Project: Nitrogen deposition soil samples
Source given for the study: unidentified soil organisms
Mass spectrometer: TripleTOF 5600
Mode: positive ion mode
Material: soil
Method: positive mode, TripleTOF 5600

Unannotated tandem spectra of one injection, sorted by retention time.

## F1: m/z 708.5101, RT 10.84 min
Ion m/z = 327.076 383.140 439.202 495.265 496.268 551.329 607.389 608.397 663.451 664.453 685.433 708.510
rel_int = 0.02 0.04 0.14 0.51 0.02 0.50 0.66 0.01 1.00 0.02 0.15 0.55

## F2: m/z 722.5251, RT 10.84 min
Ion m/z = 60.084 300.276 327.097 383.135 383.147 439.204 495.267 496.283 551.328 552.323 567.527 607.388 607.437 608.400 663.453 705.482 708.606 722.527
rel_int = 0.06 0.01 0.01 0.03 0.01 0.17 0.51 0.01 0.34 0.01 0.02 0.44 0.02 0.01 0.72 0.01 0.04 1.00

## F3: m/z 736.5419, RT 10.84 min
Ion m/z = 73.087 74.098 93.069 383.121 383.141 383.151 439.201 495.247 495.274 551.326 551.364 607.368 607.395 663.440 663.467 663.502 664.443 718.579
rel_int = 0.01 1.00 0.02 0.02 0.05 0.02 0.15 0.15 0.42 0.23 0.06 0.05 0.20 0.14 0.07 0.04 0.04 0.04

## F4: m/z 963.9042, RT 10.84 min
Ion m/z = 100.112 364.357 381.386 645.628 646.614 663.642 927.868 945.899 963.906
rel_int = 0.01 0.01 0.07 0.62 0.01 0.17 0.07 0.19 1.00

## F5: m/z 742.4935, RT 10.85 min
Ion m/z = 80.050 383.146 439.200 495.267 551.328 607.392 608.392 663.452 664.454 685.433 724.572 742.495
rel_int = 1.00 0.01 0.05 0.26 0.30 0.36 0.01 0.68 0.04 0.08 0.01 0.68

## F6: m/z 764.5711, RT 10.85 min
Ion m/z = 74.098 100.112 102.091 102.128 439.195 495.267 551.325 607.390 607.427 608.386 609.386 663.408 663.454 764.566
rel_int = 0.01 0.02 0.02 1.00 0.02 0.12 0.13 0.11 0.02 0.02 0.02 0.02 0.29 0.52

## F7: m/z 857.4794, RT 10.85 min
Ion m/z = 102.127 116.970 134.977 194.113 194.120 195.038 195.112 439.198 495.274 496.269 551.333 663.471 677.607 686.432 686.477 764.540
rel_int = 0.03 0.12 0.05 0.04 0.05 1.00 0.01 0.01 0.04 0.02 0.05 0.02 0.04 0.10 0.03 0.04

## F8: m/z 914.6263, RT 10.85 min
Ion m/z = 151.098 179.091 195.031 195.040 207.158 235.154 252.182 495.265 551.304 551.330 607.366 607.401 663.455 664.450 680.489
rel_int = 0.03 0.01 0.01 0.01 0.06 0.22 0.28 0.08 0.02 0.18 0.06 0.27 1.00 0.03 0.13

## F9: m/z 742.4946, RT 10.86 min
Ion m/z = 80.050 383.140 439.204 495.266 551.328 607.390 663.453 664.451 685.440 742.494
rel_int = 1.00 0.01 0.06 0.25 0.29 0.38 0.68 0.03 0.03 0.58

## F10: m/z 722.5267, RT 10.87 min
Ion m/z = 60.084 383.141 439.206 495.266 551.329 552.330 607.392 608.398 663.454 664.451 705.494 722.526
rel_int = 0.08 0.03 0.09 0.27 0.33 0.01 0.50 0.02 0.78 0.01 0.02 1.00

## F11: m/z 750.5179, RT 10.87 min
Ion m/z = 88.074 88.114 222.098 383.135 439.207 495.260 495.289 500.384 551.293 551.327 551.365 552.325 607.374 607.403 663.451 663.498 664.444 750.518
rel_int = 0.07 0.63 0.05 0.16 0.56 1.00 0.34 0.05 0.08 0.74 0.05 0.08 0.13 0.28 0.99 0.08 0.08 0.34

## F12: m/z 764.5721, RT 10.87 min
Ion m/z = 60.048 100.114 102.093 102.129 495.268 551.289 551.330 607.391 608.391 647.652 663.450 664.455 665.455 764.572
rel_int = 0.01 0.02 0.03 1.00 0.08 0.01 0.09 0.08 0.01 0.02 0.16 0.02 0.02 0.50

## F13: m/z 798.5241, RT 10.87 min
Ion m/z = 91.056 102.128 119.047 121.089 136.021 136.075 136.112 137.114 439.198 495.253 495.279 495.298 551.331 607.367 607.396 663.409 663.447 664.462
rel_int = 0.07 0.04 0.02 0.02 0.03 0.02 1.00 0.01 0.05 0.08 0.02 0.03 0.21 0.02 0.16 0.02 0.30 0.03

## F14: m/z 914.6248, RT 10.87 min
Ion m/z = 101.063 151.097 207.163 235.153 252.180 439.202 495.252 495.274 551.326 552.306 607.388 607.419 663.398 663.452 663.486 664.455 680.481
rel_int = 0.01 0.02 0.03 0.24 0.23 0.01 0.06 0.01 0.24 0.05 0.23 0.01 0.02 1.00 0.15 0.06 0.13

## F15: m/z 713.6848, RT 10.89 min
Ion m/z = 105.071 117.072 131.085 322.309 355.303 367.300 384.323 386.344 401.351 414.372 431.400 695.640 696.647
rel_int = 0.04 0.01 0.02 0.01 0.01 0.02 0.29 0.01 0.16 0.49 0.17 1.00 0.04

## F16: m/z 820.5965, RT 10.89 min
Ion m/z = 157.083 158.096 158.117 158.155 401.338 414.373 495.271 551.326 607.375 607.400 663.455 685.430 686.434 735.612 735.645 735.687 802.734 820.592
rel_int = 0.11 0.27 0.06 1.00 0.10 0.34 0.13 0.18 0.10 0.10 0.28 0.15 0.53 0.14 0.14 0.08 0.06 0.20

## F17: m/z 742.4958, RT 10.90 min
Ion m/z = 80.051 383.140 439.202 495.265 551.328 607.389 663.451 664.463 724.560 724.593 742.492
rel_int = 1.00 0.01 0.06 0.22 0.24 0.32 0.62 0.02 0.01 0.02 0.58

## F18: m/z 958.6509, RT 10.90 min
Ion m/z = 114.127 189.149 195.116 251.184 251.197 279.180 296.206 551.321 607.393 663.440 663.469 686.452 958.661
rel_int = 0.02 0.02 0.02 0.32 0.04 0.37 1.00 0.21 0.11 0.53 0.34 0.08 0.09

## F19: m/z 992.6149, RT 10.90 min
Ion m/z = 330.169 495.265 551.329 607.387 661.364 663.451 664.475 680.472 992.616
rel_int = 0.11 0.02 0.08 0.15 0.01 1.00 0.01 0.15 0.01

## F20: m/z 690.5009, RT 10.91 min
Ion m/z = 83.088 117.067 131.087 283.265 355.300 549.486 655.561 690.508
rel_int = 0.04 0.06 0.04 0.05 0.22 1.00 0.07 0.24

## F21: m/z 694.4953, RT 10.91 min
Ion m/z = 381.382 382.394 411.433 412.427 423.365 424.368 439.200 495.252 495.276 551.326 607.387 658.584 663.446 663.486 676.608 676.632 676.671 694.487
rel_int = 0.08 0.09 0.12 0.08 0.07 0.09 0.19 0.20 0.21 0.33 0.47 0.09 0.61 0.06 0.07 0.12 1.00 0.16

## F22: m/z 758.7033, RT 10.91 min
Ion m/z = 135.118 184.078 282.047 356.067 384.325 384.341 401.331 401.361 414.347 414.376 431.401 495.267 695.608 695.647 695.682 705.648 713.658 758.713
rel_int = 0.06 0.23 0.03 0.09 0.37 0.07 0.07 0.19 0.07 0.46 0.12 0.15 0.13 1.00 0.03 0.09 0.68 0.20

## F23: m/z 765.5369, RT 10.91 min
Ion m/z = 100.111 102.090 102.128 103.087 103.132 440.214 495.243 495.261 496.279 551.340 552.320 552.344 607.386 608.398 663.312 663.459 664.462 665.482
rel_int = 0.01 0.04 1.00 0.02 0.13 0.02 0.02 0.04 0.03 0.04 0.01 0.02 0.05 0.10 0.02 0.04 0.26 0.02

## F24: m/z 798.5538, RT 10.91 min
Ion m/z = 91.055 121.088 136.021 136.067 136.113 439.203 495.268 496.260 538.521 551.322 551.333 551.348 607.387 622.580 663.445 664.442 763.672 798.551
rel_int = 0.07 0.02 0.03 0.05 1.00 0.04 0.15 0.03 0.03 0.05 0.02 0.07 0.16 0.02 0.71 0.02 0.02 0.23

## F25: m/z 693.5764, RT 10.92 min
Ion m/z = 100.113 117.135 184.076 364.359 381.386 384.329 386.335 394.396 394.417 411.429 423.358 423.372 496.264 608.398 663.449 664.446 675.674 685.432
rel_int = 0.03 0.02 0.02 0.06 0.17 0.03 0.06 0.03 0.03 0.22 0.09 0.02 0.03 0.04 0.02 0.02 1.00 0.47

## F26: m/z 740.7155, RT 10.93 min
Ion m/z = 364.361 381.381 393.353 409.284 411.376 500.407 547.472 560.509 645.628 663.648 663.672 677.669 677.705 681.594 681.653 695.690 704.604 705.564
rel_int = 0.14 0.31 0.06 0.03 0.05 0.03 0.12 0.04 1.00 0.24 0.03 0.09 0.07 0.04 0.75 0.13 0.03 0.05

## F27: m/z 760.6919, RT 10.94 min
Ion m/z = 105.070 117.068 131.084 337.297 355.308 367.311 384.324 385.342 401.354 665.595 666.588 683.604 697.653 701.611 701.666 702.613 715.645 760.691
rel_int = 0.02 0.02 0.02 0.02 0.07 0.04 0.57 0.03 0.44 1.00 0.04 0.27 0.09 0.57 0.02 0.03 0.03 0.14

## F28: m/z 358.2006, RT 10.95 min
Ion m/z = 46.069 80.051 91.059 105.070 191.112 341.090
rel_int = 0.46 0.89 0.12 0.06 0.08 1.00

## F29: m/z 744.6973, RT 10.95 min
Ion m/z = 80.051 81.054 105.074 384.327 386.340 401.349 403.368 497.262 609.392 665.438 665.457 667.611 667.657 685.616 685.637 695.666 726.575 726.626
rel_int = 0.26 0.07 0.05 0.39 0.44 0.20 0.25 0.03 0.03 0.03 0.16 1.00 0.11 0.15 0.19 0.03 0.12 0.03

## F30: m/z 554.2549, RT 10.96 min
Ion m/z = 80.051 83.086 95.088 163.074 195.034 253.116 264.270 266.283 278.284 282.284 292.151 506.476 518.465 518.504 518.526 519.526 536.500 536.542
rel_int = 0.30 0.02 0.06 0.05 0.07 0.03 0.22 0.04 0.23 0.19 0.05 0.08 0.05 0.20 0.06 0.09 1.00 0.05

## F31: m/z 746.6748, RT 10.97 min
Ion m/z = 184.073 285.243 339.291 355.297 384.326 401.350 549.486 567.499 665.598 666.592 669.627 683.565 683.611 684.606 693.623 701.618 723.594 746.674
rel_int = 0.03 0.08 0.05 0.04 0.32 0.28 0.10 0.02 1.00 0.02 0.02 0.02 0.22 0.02 0.05 0.52 0.32 0.08

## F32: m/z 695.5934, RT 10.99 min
Ion m/z = 100.112 105.071 121.102 149.137 382.370 382.397 383.393 401.358 412.433 413.441 414.364 423.361 424.344 552.348 650.640 677.568 677.676 695.600
rel_int = 0.02 0.05 0.06 0.02 0.04 0.07 0.04 0.05 0.19 0.04 0.22 1.00 0.02 0.06 0.05 0.13 0.64 0.08

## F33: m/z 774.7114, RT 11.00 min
Ion m/z = 74.098 311.256 311.325 312.263 401.351 563.604 563.621 577.515 665.572 665.609 683.608 697.640 701.608 701.654 715.647 739.551 739.592 774.710
rel_int = 0.26 0.26 0.14 0.17 0.24 0.40 0.28 0.20 0.35 0.40 0.14 0.22 0.17 0.28 0.25 0.16 0.31 1.00

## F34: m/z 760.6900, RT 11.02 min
Ion m/z = 105.071 117.072 131.087 145.104 184.072 271.212 355.300 367.294 367.315 384.327 385.339 386.337 401.350 665.539 665.597 683.608 697.666 701.617
rel_int = 0.03 0.01 0.02 0.01 0.02 0.01 0.07 0.03 0.02 0.52 0.01 0.01 0.33 0.03 1.00 0.25 0.02 0.51

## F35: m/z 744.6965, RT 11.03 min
Ion m/z = 105.070 384.329 384.352 385.319 386.347 401.351 403.371 564.525 663.570 667.613 681.607 685.612 685.639 695.631 699.626 726.589 726.611 744.695
rel_int = 0.03 0.18 0.01 0.01 0.20 0.13 0.15 0.03 0.02 1.00 0.02 0.20 0.09 0.03 0.02 0.03 0.02 0.12

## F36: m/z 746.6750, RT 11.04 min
Ion m/z = 131.087 285.240 339.287 355.295 367.296 384.322 401.349 549.482 567.490 665.591 666.589 669.610 683.605 693.628 701.613 723.598 723.653 746.667
rel_int = 0.02 0.22 0.21 0.05 0.02 0.35 0.35 0.36 0.03 1.00 0.05 0.03 0.24 0.02 0.49 0.27 0.02 0.08

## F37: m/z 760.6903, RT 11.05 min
Ion m/z = 105.069 131.087 173.137 355.303 367.306 381.379 383.396 384.325 401.354 647.657 665.596 666.585 666.602 683.611 683.650 701.613 702.607 760.694
rel_int = 0.01 0.02 0.01 0.03 0.02 0.02 0.03 0.36 0.34 0.02 1.00 0.01 0.01 0.21 0.01 0.55 0.02 0.13

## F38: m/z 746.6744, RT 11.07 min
Ion m/z = 105.070 285.243 339.289 355.301 384.325 386.343 387.348 401.351 549.479 665.593 669.625 683.595 683.625 687.617 693.625 701.618 711.631 746.673
rel_int = 0.02 0.09 0.09 0.04 0.32 0.03 0.02 0.29 0.16 1.00 0.02 0.14 0.07 0.04 0.02 0.47 0.03 0.08

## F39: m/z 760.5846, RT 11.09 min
Ion m/z = 105.072 131.085 184.074 311.253 355.301 367.311 384.327 401.354 563.508 665.597 666.584 669.621 680.466 683.603 701.616 715.637
rel_int = 0.01 0.01 0.02 0.02 0.03 0.02 0.35 0.30 0.02 1.00 0.02 0.01 0.01 0.27 0.56 0.01

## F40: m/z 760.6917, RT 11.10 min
Ion m/z = 184.071 327.287 355.303 384.324 395.374 401.350 563.509 665.596 666.600 683.602 692.584 701.526 701.612 702.629 723.575 723.598 760.687
rel_int = 0.02 0.02 0.03 0.34 0.01 0.36 0.01 1.00 0.01 0.20 0.02 0.01 0.50 0.02 0.08 0.18 0.13

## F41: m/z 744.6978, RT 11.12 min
Ion m/z = 105.068 145.100 355.299 367.301 384.324 386.337 401.350 403.366 428.387 663.578 665.590 665.631 667.568 667.609 685.621 695.647 709.662 719.290
rel_int = 0.03 0.03 0.04 0.05 0.38 0.23 0.27 0.21 0.03 0.03 0.07 0.04 0.05 1.00 0.28 0.04 0.02 0.02

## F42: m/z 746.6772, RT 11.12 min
Ion m/z = 105.068 355.301 367.302 384.326 386.341 401.353 402.358 663.484 665.598 666.601 666.629 669.616 683.615 693.623 701.616 702.623 729.646 746.667
rel_int = 0.01 0.03 0.02 0.34 0.01 0.29 0.01 0.01 1.00 0.01 0.01 0.03 0.18 0.02 0.51 0.03 0.01 0.11

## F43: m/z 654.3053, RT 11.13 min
Ion m/z = 121.064 133.063 145.065 159.080 163.073 189.092 207.098 261.242 267.098 269.118 307.148 325.136 559.503 559.548 601.244 636.626 637.577 654.303
rel_int = 0.05 0.06 0.07 0.06 0.25 0.07 0.04 0.03 0.03 0.04 0.03 0.05 0.08 0.04 0.06 0.13 0.06 1.00

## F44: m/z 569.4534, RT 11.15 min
Ion m/z = 76.039 83.088 105.071 107.051 145.063 178.163 264.268 265.276 278.287 279.285 283.291 533.507 533.553 550.628 551.497 551.526 569.455
rel_int = 0.03 0.02 0.01 0.02 0.02 0.05 0.06 0.02 0.34 0.16 0.03 0.07 0.07 0.09 0.07 0.46 1.00

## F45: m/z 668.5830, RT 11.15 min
Ion m/z = 105.069 195.029 311.284 386.346 387.339 397.295 402.353 402.374 403.359 404.380 632.560 650.571 650.611 650.632 650.672 651.566 668.575
rel_int = 0.04 0.02 0.04 0.17 0.07 0.03 0.03 0.02 0.05 0.05 0.06 0.69 0.04 0.04 0.15 0.04 1.00

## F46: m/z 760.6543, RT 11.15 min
Ion m/z = 105.073 184.072 299.259 327.286 355.299 367.307 384.326 385.330 401.351 563.506 665.596 666.600 683.609 697.666 701.613 724.567 724.605 760.652
rel_int = 0.02 0.02 0.05 0.02 0.05 0.02 0.37 0.04 0.38 0.04 1.00 0.02 0.20 0.02 0.58 0.03 0.27 0.16

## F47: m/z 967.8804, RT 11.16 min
Ion m/z = 159.121 355.299 384.328 386.339 401.354 401.380 403.366 647.626 649.631 665.594 665.653 667.611 683.598 683.640 949.745 949.872 949.922 967.867
rel_int = 0.02 0.01 0.19 0.12 0.35 0.01 0.06 0.03 0.02 0.60 0.01 0.60 0.05 0.03 0.01 0.38 0.01 1.00

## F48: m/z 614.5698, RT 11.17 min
Ion m/z = 80.049 95.086 195.033 227.196 284.297 325.271 359.065 411.344 535.408 579.545 596.538
rel_int = 0.47 0.08 0.22 0.35 0.33 0.14 0.07 0.32 0.09 0.19 1.00

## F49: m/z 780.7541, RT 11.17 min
Ion m/z = 100.113 293.277 381.374 591.531 645.633 681.640 681.674 681.699 752.591
rel_int = 0.04 0.08 0.21 0.48 1.00 0.34 0.26 0.17 0.66

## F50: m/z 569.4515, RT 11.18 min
Ion m/z = 81.069 95.093 264.273 265.276 266.281 267.281 278.284 279.280 282.282 533.508 551.495 551.522 569.455
rel_int = 0.02 0.03 0.03 0.04 0.03 0.02 0.16 0.07 0.13 0.18 0.06 0.27 1.00

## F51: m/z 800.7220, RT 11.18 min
Ion m/z = 131.089 384.327 384.353 401.352 431.391 464.373 523.497 665.593 665.648 683.578 683.612 683.630 683.654 701.613 774.625 774.658 774.681 800.728
rel_int = 0.02 0.34 0.04 0.45 0.04 0.04 0.04 1.00 0.03 0.10 0.10 0.03 0.03 0.63 0.08 0.22 0.20 0.25

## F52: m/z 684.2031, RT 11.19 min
Ion m/z = 73.048 147.067 207.034 221.086 223.063 267.002 281.053 295.107 324.989 341.021 355.072 400.987 429.092 489.060 647.632 648.653 666.597 684.205
rel_int = 0.07 0.07 0.13 0.19 0.03 0.09 0.12 0.05 0.05 0.72 0.37 0.09 0.82 0.04 0.02 0.04 0.05 1.00

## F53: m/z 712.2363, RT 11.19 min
Ion m/z = 73.049 74.099 122.104 147.065 207.036 221.094 266.997 281.058 324.989 341.015 355.065 381.380 429.079 645.634 648.637 667.634 694.637 712.227
rel_int = 0.09 0.10 0.09 0.06 0.04 0.03 0.13 0.17 0.16 0.51 0.03 0.05 0.07 0.12 0.09 0.09 0.18 1.00

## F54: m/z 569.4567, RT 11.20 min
Ion m/z = 94.076 109.100 145.068 181.085 264.274 266.277 279.288 533.495 533.526 551.524 569.457
rel_int = 0.03 0.03 0.04 0.02 0.08 0.05 0.13 0.09 0.09 0.56 1.00

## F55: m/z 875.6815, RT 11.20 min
Ion m/z = 100.124 134.977 195.039 381.387 645.601 645.625 645.652 663.608 663.633 681.628 681.662 723.609 723.630 875.670
rel_int = 0.02 0.02 0.25 0.19 0.04 0.62 0.19 0.21 0.34 0.09 1.00 0.35 0.09 0.29

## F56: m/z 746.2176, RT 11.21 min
Ion m/z = 117.072 355.300 384.324 386.332 401.352 665.594 683.607 693.630 701.613
rel_int = 0.01 0.05 0.27 0.01 0.26 1.00 0.21 0.01 0.49

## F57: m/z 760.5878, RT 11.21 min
Ion m/z = 105.071 184.074 187.146 299.250 355.297 384.325 397.386 401.354 563.484 563.513 665.596 683.607 697.645 701.618 760.581
rel_int = 0.01 0.10 0.01 0.02 0.04 0.34 0.01 0.32 0.02 0.01 1.00 0.19 0.02 0.53 0.16

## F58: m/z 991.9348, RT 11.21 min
Ion m/z = 381.373 645.625 673.663 778.559 778.580 778.648 991.921
rel_int = 0.17 0.64 0.56 0.46 0.82 0.04 1.00

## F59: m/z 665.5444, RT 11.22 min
Ion m/z = 100.113 117.138 352.253 364.360 366.372 381.384 382.379 383.400 384.323 401.356 568.541 629.627 647.642
rel_int = 0.05 0.02 0.02 0.05 0.04 0.23 0.02 0.22 0.06 0.04 0.01 0.01 1.00

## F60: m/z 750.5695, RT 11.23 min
Ion m/z = 109.103 133.083 291.242 384.320 423.362 595.516 595.537 665.422 667.613 669.591 669.623 679.563 691.531 691.560 691.588 705.627 715.595 732.697
rel_int = 0.04 0.07 0.07 0.11 0.06 0.55 1.00 0.07 0.18 0.11 0.05 0.07 0.07 0.30 0.11 0.15 0.15 0.08
